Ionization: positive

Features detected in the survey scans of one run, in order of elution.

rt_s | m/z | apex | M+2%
266 | 841.105 | 4.9e1 | -
266 | 1465.273 | 4.9e1 | -
266 | 801.176 | 7.9e1 | -
266 | 785.175 | 5.8e1 | -
266 | 663.123 | 4.1e1 | -
266 | 803.186 | 3.1e1 | -
266 | 559.037 | 2.1e1 | -
267 | 647.146 | 5.2e1 | -
267 | 664.079 | 3.0e1 | -
268 | 209.080 | 1.8e1 | -
268 | 186.952 | 2.0e1 | -
269 | 736.733 | 7.8e1 | -
269 | 577.154 | 5.4e1 | -
269 | 249.112 | 5.3e1 | -
269 | 346.233 | 3.7e1 | -
269 | 612.150 | 3.4e1 | -
269 | 581.148 | 3.2e1 | -
270 | 111.019 | 3.1e1 | -
270 | 783.171 | 1.6e1 | -
270 | 484.244 | 3.6e1 | -
270 | 515.233 | 3.3e1 | -
271 | 771.201 | 8.1e1 | -
271 | 374.227 | 6.2e1 | -
271 | 130.968 | 4.6e1 | -
271 | 594.139 | 3.9e1 | -
271 | 127.038 | 2.3e1 | -
272 | 715.127 | 7.8e1 | -
272 | 682.127 | 5.6e1 | -
272 | 597.171 | 4.9e1 | -
272 | 580.164 | 3.7e1 | -
273 | 128.955 | 4.6e1 | -
273 | 158.002 | 2.5e1 | -
273 | 578.150 | 2.5e1 | -
274 | 756.309 | 1.6e1 | -
275 | 496.206 | 8.5e1 | -
275 | 609.178 | 7.7e1 | -
275 | 771.688 | 1.8e1 | -
276 | 632.334 | 2.5e1 | -
276 | 302.204 | 5.1e1 | -
276 | 141.958 | 4.0e1 | -
